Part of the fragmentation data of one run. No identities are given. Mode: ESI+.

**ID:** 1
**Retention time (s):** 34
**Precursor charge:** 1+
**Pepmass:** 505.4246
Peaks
(55.928,0.02);(59.061,1.00);(91.930,0.11);(102.128,0.05);(164.902,0.02)
(211.940,0.03);(216.889,0.03);(278.266,0.03);(348.791,0.03);(357.058,0.02)
(414.130,0.03);(505.426,0.36)

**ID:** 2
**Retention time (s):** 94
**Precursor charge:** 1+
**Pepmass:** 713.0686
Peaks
(71.038,0.17);(88.064,0.19);(91.930,0.07);(177.044,0.98);(179.041,1.00)
(181.038,0.27);(230.049,0.05);(232.043,0.07);(283.051,0.31);(285.047,0.94)
(287.044,0.46);(336.055,0.15);(338.051,0.53);(340.047,0.50);(342.046,0.06)
(391.053,0.15);(393.051,0.08);(444.061,0.05)

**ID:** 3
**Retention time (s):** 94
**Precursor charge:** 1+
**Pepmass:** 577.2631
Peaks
(59.908,0.02);(70.066,0.02);(89.060,0.03);(91.932,0.04);(98.066,0.02)
(141.174,0.03);(383.904,0.03);(445.219,0.64);(446.222,0.10);(560.422,0.03)
(577.262,1.00)

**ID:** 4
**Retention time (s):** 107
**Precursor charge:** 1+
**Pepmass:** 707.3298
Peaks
(152.071,0.04);(194.082,0.06);(253.096,0.03);(345.144,0.03);(373.139,0.20)
(388.163,0.18);(389.168,0.03);(403.187,1.00);(404.191,0.14);(492.214,0.20)
(493.216,0.04);(524.241,0.17);(525.243,0.04);(555.258,0.08);(556.263,0.07)
(611.252,0.06);(643.274,0.04)

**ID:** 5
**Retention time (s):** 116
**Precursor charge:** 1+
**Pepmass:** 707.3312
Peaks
(59.061,0.04);(152.071,0.04);(194.082,0.06);(253.095,0.03);(373.139,0.19)
(374.143,0.03);(388.164,0.18);(389.167,0.03);(403.187,1.00);(404.191,0.15)
(492.214,0.18);(493.217,0.04);(524.240,0.16);(525.243,0.04);(555.259,0.08)
(556.266,0.09);(611.250,0.07);(643.281,0.03)

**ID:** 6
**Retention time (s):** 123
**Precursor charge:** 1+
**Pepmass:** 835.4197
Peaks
(59.061,0.04);(79.037,0.02);(89.060,0.04);(91.928,0.03);(119.086,0.03)
(125.042,0.02);(153.074,0.14);(184.074,0.05);(287.148,0.28);(420.219,0.04)
(421.220,1.00);(422.224,0.21);(433.386,0.02);(437.194,0.16);(438.200,0.04)
(439.230,0.08);(503.197,0.03);(775.416,0.03)

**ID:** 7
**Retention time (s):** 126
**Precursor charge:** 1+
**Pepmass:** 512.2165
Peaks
(55.022,0.04);(57.071,0.03);(83.050,0.40);(113.000,0.10);(127.016,0.05)
(165.031,0.15);(181.026,0.12);(189.031,0.14);(195.042,1.00);(196.046,0.04)
(227.047,0.03);(245.094,0.05);(313.120,0.08);(369.183,0.07);(439.129,0.30)
(440.133,0.04);(495.192,0.90);(496.195,0.17)

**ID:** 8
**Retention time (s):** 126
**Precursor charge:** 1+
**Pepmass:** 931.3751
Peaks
(195.042,0.02);(437.194,0.12);(438.196,0.02);(517.173,1.00);(518.177,0.14)

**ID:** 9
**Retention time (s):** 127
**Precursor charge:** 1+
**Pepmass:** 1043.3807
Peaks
(127.016,0.05);(189.031,0.02);(517.174,1.00);(518.177,0.12);(549.200,0.73)
(550.203,0.10)

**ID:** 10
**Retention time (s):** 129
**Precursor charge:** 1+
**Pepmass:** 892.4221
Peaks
(398.242,1.00);(399.245,0.15);(517.174,0.54);(518.176,0.07)

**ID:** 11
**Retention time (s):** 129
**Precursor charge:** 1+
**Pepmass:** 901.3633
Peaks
(184.074,0.02);(437.194,0.13);(438.198,0.07);(487.163,1.00);(488.166,0.13)

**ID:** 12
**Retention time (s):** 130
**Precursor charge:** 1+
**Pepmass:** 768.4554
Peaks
(88.076,0.04);(104.108,0.03);(106.087,0.03);(184.074,0.06);(256.263,0.03)
(274.274,1.00);(275.278,0.10);(376.260,0.12)

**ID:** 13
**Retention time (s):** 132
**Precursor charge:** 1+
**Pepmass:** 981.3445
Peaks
(487.163,0.42);(488.166,0.06);(517.174,1.00);(518.177,0.25);(519.186,0.11)

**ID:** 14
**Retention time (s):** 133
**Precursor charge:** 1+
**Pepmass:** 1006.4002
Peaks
(83.050,0.16);(91.934,0.03);(113.000,0.04);(127.016,0.03);(165.031,0.05)
(181.026,0.11);(189.032,0.04);(195.042,0.43);(245.094,0.03);(283.109,0.02)
(313.120,0.05);(369.183,0.08);(439.129,0.26);(495.192,1.00);(496.196,0.12)

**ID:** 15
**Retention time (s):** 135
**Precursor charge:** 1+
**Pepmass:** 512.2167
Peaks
(55.022,0.05);(55.055,0.03);(57.071,0.03);(83.050,0.40);(113.000,0.11)
(127.016,0.06);(165.031,0.14);(181.026,0.15);(189.031,0.13);(195.042,0.93)
(196.046,0.04);(245.094,0.05);(313.120,0.09);(369.183,0.08);(439.129,0.31)
(440.132,0.04);(495.192,1.00);(496.195,0.18)

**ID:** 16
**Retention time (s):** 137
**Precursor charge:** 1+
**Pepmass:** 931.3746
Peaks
(437.194,0.16);(438.199,0.03);(517.174,1.00);(518.177,0.14)

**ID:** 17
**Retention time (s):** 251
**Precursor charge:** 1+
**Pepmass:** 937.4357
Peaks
(86.978,0.02);(91.930,0.12);(156.901,0.02);(184.073,0.03);(301.107,0.03)
(301.142,0.96);(302.145,0.11);(328.146,0.02);(384.040,0.02);(394.452,0.02)
(575.249,0.02);(659.288,1.00);(660.291,0.19)

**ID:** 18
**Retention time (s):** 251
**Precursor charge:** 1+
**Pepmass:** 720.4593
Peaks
(57.070,0.02);(59.061,0.04);(66.092,0.02);(83.061,0.38);(84.056,0.02)
(84.064,0.03);(84.912,0.80);(85.077,0.02);(91.930,0.04);(188.084,0.02)
(203.107,0.23);(259.170,1.00);(259.197,0.03);(260.174,0.14);(659.289,0.54)
(660.292,0.54);(661.290,0.10);(665.993,0.03)

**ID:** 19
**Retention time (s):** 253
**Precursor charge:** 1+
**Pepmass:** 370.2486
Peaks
(101.061,0.02);(111.044,0.02);(129.055,0.03);(320.257,0.03);(334.272,1.00)
(335.275,0.18);(370.249,0.25)

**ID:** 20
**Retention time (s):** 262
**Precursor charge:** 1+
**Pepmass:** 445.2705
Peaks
(59.061,0.10);(69.070,0.02);(87.045,0.04);(91.933,0.09);(97.102,0.02)
(147.065,0.02);(218.034,0.02);(395.274,0.02);(409.293,1.00);(410.295,0.18)
(445.272,0.44)

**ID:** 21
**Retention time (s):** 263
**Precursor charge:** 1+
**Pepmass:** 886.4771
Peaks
(86.097,0.06);(91.931,0.11);(125.000,0.02);(176.107,0.02);(184.074,0.38)
(202.124,0.02);(216.138,0.05);(218.154,1.00);(219.157,0.12);(669.334,0.12)
(868.574,0.02)

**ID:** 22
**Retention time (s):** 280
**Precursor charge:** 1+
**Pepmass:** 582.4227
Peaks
(59.061,0.05);(60.082,0.04);(73.029,0.04);(86.097,0.14);(104.108,0.03)
(125.000,0.06);(184.074,1.00);(185.077,0.03);(524.373,0.27);(525.374,0.05)

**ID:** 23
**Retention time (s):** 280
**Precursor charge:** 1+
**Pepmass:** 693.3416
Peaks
(59.061,1.00);(73.029,0.04);(73.094,0.02);(91.930,0.06);(104.069,0.03)
(109.029,0.12);(169.049,0.04)

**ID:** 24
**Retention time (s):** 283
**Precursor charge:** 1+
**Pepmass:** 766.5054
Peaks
(59.061,0.16);(88.112,0.05);(91.931,0.05);(93.994,0.04);(94.989,0.04)
(102.128,0.04);(105.071,0.04);(117.102,0.04);(132.933,0.03);(133.065,0.56)
(177.091,1.00);(185.135,0.05);(269.784,0.05);(461.320,0.04);(571.964,0.04)
(766.506,0.20)

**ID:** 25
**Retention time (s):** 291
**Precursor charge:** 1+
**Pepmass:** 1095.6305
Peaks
(86.097,0.03);(91.932,0.06);(184.074,0.13);(427.304,1.00);(428.308,0.16)
(691.314,0.41);(692.317,0.13)

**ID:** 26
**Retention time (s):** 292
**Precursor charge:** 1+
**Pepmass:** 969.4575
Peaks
(86.097,0.07);(91.933,0.06);(184.074,0.26);(691.193,0.02);(691.315,1.00)
(692.317,0.25)

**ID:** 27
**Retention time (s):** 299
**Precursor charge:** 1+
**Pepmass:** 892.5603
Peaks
(86.097,0.03);(91.928,0.05);(91.934,0.07);(104.107,0.08);(161.096,0.02)
(163.039,0.72);(184.074,0.12);(203.107,0.23);(217.159,0.02);(219.102,1.00)
(219.174,0.12);(220.105,0.08);(259.170,0.83);(260.173,0.13);(707.343,0.02)
(745.392,0.03)

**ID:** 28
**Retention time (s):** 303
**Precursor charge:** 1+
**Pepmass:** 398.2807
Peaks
(59.061,0.16);(88.113,0.02);(91.929,0.09);(91.935,0.02);(348.288,0.04)
(362.303,1.00);(363.307,0.22);(398.280,0.31)

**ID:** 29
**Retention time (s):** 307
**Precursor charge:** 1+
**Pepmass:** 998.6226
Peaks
(86.097,0.04);(104.107,0.04);(125.000,0.04);(163.039,0.04);(184.074,0.29)
(188.084,0.04);(203.107,0.22);(219.102,0.09);(219.174,0.03);(259.146,0.02)
(259.169,1.00);(260.172,0.09);(378.154,0.02);(818.460,0.02)

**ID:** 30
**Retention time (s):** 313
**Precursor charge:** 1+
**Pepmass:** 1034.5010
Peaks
(86.097,0.20);(98.985,0.02);(104.107,0.02);(125.000,0.14);(184.074,1.00)
(185.077,0.05);(1034.500,0.22)

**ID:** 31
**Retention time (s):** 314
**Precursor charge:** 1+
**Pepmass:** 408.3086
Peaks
(81.019,1.00);(89.060,0.14);(94.027,0.38);(96.923,0.12);(108.042,0.09)
(136.074,0.09);(150.089,0.13);(164.105,0.12);(178.120,0.12);(192.136,0.10)
(206.151,0.12);(221.175,0.41);(236.162,0.15);(250.178,0.90);(251.181,0.09)
(266.173,0.27);(391.341,0.07);(406.292,0.10)

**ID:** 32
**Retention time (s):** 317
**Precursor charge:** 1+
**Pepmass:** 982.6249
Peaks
(86.097,0.02);(163.039,0.04);(184.074,0.08);(188.083,0.05);(203.107,0.21)
(219.102,0.08);(219.175,0.03);(259.169,1.00);(260.173,0.10);(555.224,0.03)

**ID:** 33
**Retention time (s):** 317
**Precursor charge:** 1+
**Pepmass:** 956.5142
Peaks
(71.074,0.02);(86.097,0.21);(104.108,0.03);(125.000,0.10);(184.074,1.00)
(185.078,0.06);(956.515,0.17)

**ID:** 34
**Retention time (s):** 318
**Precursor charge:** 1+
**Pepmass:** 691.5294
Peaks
(59.009,0.02);(59.061,0.08);(83.050,0.02);(91.932,0.02);(142.950,0.02)
(145.919,0.02);(183.975,0.02);(184.074,0.04);(245.293,0.02);(453.303,0.03)
(533.738,0.03);(547.186,0.02);(609.597,0.02);(612.817,0.02);(691.529,1.00)

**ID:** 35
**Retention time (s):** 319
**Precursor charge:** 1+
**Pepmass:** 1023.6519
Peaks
(75.882,0.02);(86.097,0.27);(91.930,0.26);(103.951,0.03);(104.107,0.03)
(125.000,0.12);(166.966,0.03);(184.074,1.00);(185.077,0.06);(203.107,0.04)
(239.303,0.03);(259.170,0.33);(512.508,0.03);(612.407,0.04);(692.307,0.04)
(867.128,0.03);(949.578,0.12);(1023.656,0.12)

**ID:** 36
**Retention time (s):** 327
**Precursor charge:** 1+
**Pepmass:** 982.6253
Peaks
(91.933,0.04);(184.074,0.13);(203.107,0.21);(259.169,1.00);(260.173,0.10)

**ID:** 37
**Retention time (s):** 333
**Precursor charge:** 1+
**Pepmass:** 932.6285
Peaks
(86.097,0.04);(91.932,0.06);(184.074,0.19);(203.107,0.18);(219.175,0.04)
(259.170,1.00);(260.173,0.08)

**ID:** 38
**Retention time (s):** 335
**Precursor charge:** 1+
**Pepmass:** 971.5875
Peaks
(86.097,0.08);(91.931,0.08);(107.948,0.01);(107.956,0.04);(108.068,0.01)
(125.000,0.05);(184.074,0.40);(185.077,0.01);(219.175,0.02);(259.170,0.03)
(301.179,0.02);(369.204,0.05);(385.200,0.02);(443.243,0.03);(529.280,0.05)
(693.402,0.05);(719.419,0.02);(971.587,1.00)

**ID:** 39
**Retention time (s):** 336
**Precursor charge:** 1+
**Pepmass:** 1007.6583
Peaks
(71.073,0.03);(86.097,0.23);(91.932,0.07);(98.985,0.03);(104.108,0.02)
(125.000,0.15);(184.074,1.00);(263.247,0.02)

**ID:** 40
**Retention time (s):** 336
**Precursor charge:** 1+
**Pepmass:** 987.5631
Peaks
(71.074,0.02);(83.887,0.02);(86.097,0.12);(88.113,0.02);(91.933,0.15)
(104.108,0.02);(111.866,0.02);(125.000,0.08);(144.867,0.02);(145.029,0.02)
(184.074,0.50);(244.247,0.02);(778.154,0.02);(827.705,0.02);(987.562,1.00)

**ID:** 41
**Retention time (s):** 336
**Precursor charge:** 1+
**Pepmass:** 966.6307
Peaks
(86.097,0.03);(184.074,0.13);(188.084,0.04);(203.107,0.20);(204.111,0.02)
(259.169,1.00);(260.173,0.14)

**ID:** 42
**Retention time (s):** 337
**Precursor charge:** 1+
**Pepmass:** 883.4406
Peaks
(86.097,0.23);(88.113,0.04);(91.933,0.09);(125.000,0.05);(184.073,1.00)
(189.032,0.06);(219.175,0.04);(332.155,0.04);(441.202,0.18);(487.163,0.16)
(488.166,0.05);(522.677,0.05);(528.875,0.04);(542.478,0.04);(646.536,0.05)
(693.333,0.04);(835.529,0.05);(883.435,0.32)

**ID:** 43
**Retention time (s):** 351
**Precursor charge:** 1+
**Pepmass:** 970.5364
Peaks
(71.074,0.02);(86.097,0.23);(91.932,0.02);(125.000,0.12);(184.074,1.00)
(185.077,0.02);(970.541,0.13)

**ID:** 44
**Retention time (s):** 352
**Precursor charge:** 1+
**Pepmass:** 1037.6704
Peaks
(86.097,0.25);(125.001,0.13);(139.127,0.02);(142.865,0.02);(184.074,1.00)
(185.077,0.03);(203.108,0.02);(259.168,0.15);(457.354,0.03);(691.116,0.02)
(933.580,0.14);(934.578,0.05)

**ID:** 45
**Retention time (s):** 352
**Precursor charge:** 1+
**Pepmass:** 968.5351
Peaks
(86.097,0.21);(91.927,0.03);(91.934,0.07);(125.000,0.13);(184.074,1.00)
(968.535,0.16)

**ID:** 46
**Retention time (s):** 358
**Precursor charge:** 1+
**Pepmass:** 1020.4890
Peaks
(86.097,0.25);(125.000,0.13);(184.074,1.00);(185.078,0.05);(1020.481,0.20)

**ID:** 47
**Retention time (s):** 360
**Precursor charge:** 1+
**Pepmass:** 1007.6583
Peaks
(86.097,0.23);(91.928,0.12);(91.935,0.05);(125.000,0.20);(184.074,1.00)
(185.077,0.03);(219.102,0.09);(219.175,0.03);(259.169,0.04);(280.168,0.03)
(898.209,0.03);(934.580,0.04);(1007.663,0.05)

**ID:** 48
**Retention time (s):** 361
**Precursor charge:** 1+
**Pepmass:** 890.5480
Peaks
(73.029,0.03);(86.097,0.17);(91.930,0.18);(104.107,0.02);(125.000,0.09)
(184.074,1.00);(185.078,0.04);(358.727,0.02);(361.048,0.02);(450.993,0.02)
(720.198,0.02);(745.532,0.02);(879.445,0.02);(890.537,0.14)

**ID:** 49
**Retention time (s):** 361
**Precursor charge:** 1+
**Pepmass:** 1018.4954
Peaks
(86.097,0.24);(91.929,0.03);(91.934,0.02);(125.000,0.11);(184.074,1.00)
(1018.483,0.16)

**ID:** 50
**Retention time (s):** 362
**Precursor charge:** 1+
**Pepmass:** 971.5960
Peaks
(86.097,0.20);(91.931,0.07);(125.000,0.13);(184.074,1.00);(185.077,0.06)
(219.174,0.08);(857.446,0.06);(858.454,0.09);(859.453,0.04);(869.516,0.08)
(870.508,0.04);(896.510,0.07);(897.514,0.53);(898.517,0.23);(915.508,0.06)
(954.576,0.03)

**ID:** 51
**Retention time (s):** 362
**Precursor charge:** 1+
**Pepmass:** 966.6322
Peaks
(86.097,0.11);(91.932,0.05);(163.039,0.63);(163.112,0.10);(184.074,0.35)
(188.084,0.05);(203.107,0.21);(219.102,0.93);(219.174,0.19);(220.106,0.08)
(259.170,1.00);(260.173,0.12);(356.183,0.05);(486.227,0.06);(542.286,0.05)
(745.391,0.06);(820.471,0.07);(876.531,0.05)

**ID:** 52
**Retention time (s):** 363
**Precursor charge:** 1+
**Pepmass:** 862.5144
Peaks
(60.082,0.04);(86.097,0.16);(125.000,0.10);(184.074,1.00);(185.077,0.03)
(862.509,0.12)

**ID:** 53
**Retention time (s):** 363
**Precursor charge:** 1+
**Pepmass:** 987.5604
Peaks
(86.097,0.31);(91.931,0.02);(125.000,0.12);(166.955,0.02);(184.074,1.00)
(185.077,0.02);(198.089,0.07);(378.388,0.02);(481.145,0.02);(912.478,0.03)
(913.486,0.43);(914.496,0.26);(931.506,0.03);(987.547,0.17)

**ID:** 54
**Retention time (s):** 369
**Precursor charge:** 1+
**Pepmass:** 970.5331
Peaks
(86.097,0.22);(91.929,0.03);(104.107,0.02);(125.000,0.13);(184.074,1.00)
(185.077,0.06);(897.511,0.06);(970.531,0.20)

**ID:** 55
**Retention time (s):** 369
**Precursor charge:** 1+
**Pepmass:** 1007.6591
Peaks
(86.097,0.33);(91.930,0.12);(104.107,0.03);(125.000,0.16);(131.940,0.03)
(184.074,1.00);(185.078,0.07);(219.101,0.03);(240.146,0.03);(259.171,0.03)
(296.328,0.03);(353.382,0.03);(737.377,0.03)

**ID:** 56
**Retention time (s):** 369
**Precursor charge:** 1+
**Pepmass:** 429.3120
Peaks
(59.061,0.05);(91.929,0.03);(174.149,0.02);(376.319,0.07);(377.321,0.05)
(390.335,1.00);(391.338,0.74);(392.341,0.18);(393.343,0.03);(429.313,0.27)

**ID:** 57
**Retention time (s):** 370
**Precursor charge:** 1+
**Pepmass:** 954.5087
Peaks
(86.097,0.19);(91.929,0.08);(91.935,0.02);(125.000,0.13);(184.074,1.00)
(954.515,0.13)

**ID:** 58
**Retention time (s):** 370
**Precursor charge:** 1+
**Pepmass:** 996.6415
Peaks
(86.097,0.10);(125.000,0.05);(184.074,0.41);(188.083,0.05);(203.107,0.17)
(259.169,1.00);(260.173,0.12)

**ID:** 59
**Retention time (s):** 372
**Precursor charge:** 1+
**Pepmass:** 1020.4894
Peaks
(86.097,0.21);(91.931,0.09);(104.108,0.02);(125.000,0.12);(184.074,1.00)
(185.077,0.06);(1020.481,0.22)

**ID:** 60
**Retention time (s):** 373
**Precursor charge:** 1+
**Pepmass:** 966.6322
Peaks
(161.096,0.02);(163.112,0.02);(184.074,0.06);(188.084,0.03);(203.107,0.18)
(219.175,0.06);(259.170,1.00);(260.173,0.11)

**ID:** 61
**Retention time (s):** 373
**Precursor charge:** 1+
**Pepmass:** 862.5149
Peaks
(60.081,0.03);(86.097,0.20);(91.929,0.02);(125.000,0.11);(184.074,1.00)
(862.510,0.11)

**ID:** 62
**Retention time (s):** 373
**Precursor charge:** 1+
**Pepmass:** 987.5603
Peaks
(86.097,0.31);(91.933,0.03);(104.107,0.03);(125.000,0.08);(184.074,1.00)
(185.077,0.05);(467.967,0.02);(525.604,0.02);(762.070,0.03);(766.578,0.03)
(773.849,0.03);(954.561,0.22);(955.554,0.03);(987.571,0.63)

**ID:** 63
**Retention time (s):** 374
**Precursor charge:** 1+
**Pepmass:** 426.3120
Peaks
(88.113,0.03);(376.319,0.08);(390.335,1.00);(391.338,0.20);(426.312,0.36)

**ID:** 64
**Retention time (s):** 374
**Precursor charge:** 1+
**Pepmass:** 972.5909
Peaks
(71.074,0.03);(86.097,0.23);(91.932,0.04);(125.000,0.14);(184.074,1.00)
(185.077,0.10);(301.178,0.03);(369.203,0.04);(734.437,0.03);(938.599,0.05)
(939.592,0.07);(972.587,0.27)

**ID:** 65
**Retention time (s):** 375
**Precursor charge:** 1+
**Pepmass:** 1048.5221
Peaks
(86.097,0.22);(91.933,0.02);(125.000,0.15);(184.074,1.00);(185.077,0.05)
(1048.520,0.14)

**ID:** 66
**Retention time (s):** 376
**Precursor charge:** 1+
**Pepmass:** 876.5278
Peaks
(86.097,0.20);(125.000,0.11);(184.074,1.00);(196.961,0.02);(198.089,0.06)
(876.532,0.16)

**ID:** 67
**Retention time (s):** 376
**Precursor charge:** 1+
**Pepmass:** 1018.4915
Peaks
(71.074,0.02);(86.097,0.31);(91.933,0.04);(104.107,0.02);(125.000,0.15)
(184.074,1.00);(185.077,0.02);(259.169,0.03);(1018.488,0.19)

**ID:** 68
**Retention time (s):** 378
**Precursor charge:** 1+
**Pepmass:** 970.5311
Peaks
(71.074,0.02);(86.097,0.18);(91.930,0.02);(125.000,0.12);(184.074,1.00)
(185.077,0.06);(970.531,0.17)

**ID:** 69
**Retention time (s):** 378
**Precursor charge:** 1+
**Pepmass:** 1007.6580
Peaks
(86.069,0.02);(86.097,0.25);(91.932,0.20);(125.000,0.18);(184.074,1.00)
(428.037,0.03);(504.878,0.03);(572.031,0.02);(623.132,0.02)

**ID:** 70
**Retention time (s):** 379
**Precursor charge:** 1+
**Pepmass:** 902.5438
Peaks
(86.097,0.24);(91.932,0.10);(125.000,0.13);(184.074,1.00);(834.552,0.02)
(866.555,0.02);(902.552,0.03)

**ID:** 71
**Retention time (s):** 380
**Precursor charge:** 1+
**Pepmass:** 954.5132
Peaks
(86.097,0.19);(91.931,0.05);(125.000,0.12);(184.074,1.00);(185.077,0.05)
(954.514,0.13)

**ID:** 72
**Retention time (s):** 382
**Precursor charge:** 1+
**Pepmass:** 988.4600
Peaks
(71.074,0.02);(86.097,0.27);(104.108,0.03);(125.000,0.12);(184.074,1.00)

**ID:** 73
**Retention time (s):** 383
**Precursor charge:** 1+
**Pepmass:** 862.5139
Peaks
(60.082,0.03);(86.097,0.17);(125.000,0.08);(184.074,1.00);(185.077,0.03)
(862.513,0.14)

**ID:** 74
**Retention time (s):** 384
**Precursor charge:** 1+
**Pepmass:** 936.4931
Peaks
(86.097,0.21);(91.932,0.02);(125.000,0.13);(184.074,1.00);(936.485,0.13)

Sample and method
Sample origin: Homo sapiens
MS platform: Q-Exactive
Preparation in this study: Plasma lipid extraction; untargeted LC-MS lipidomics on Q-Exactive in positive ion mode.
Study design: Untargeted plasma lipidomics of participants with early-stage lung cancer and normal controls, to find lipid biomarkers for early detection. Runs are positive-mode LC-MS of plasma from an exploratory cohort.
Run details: clinical group: normal control; material: plasma; method: positive mode LC-MS, Q-Exactive
Data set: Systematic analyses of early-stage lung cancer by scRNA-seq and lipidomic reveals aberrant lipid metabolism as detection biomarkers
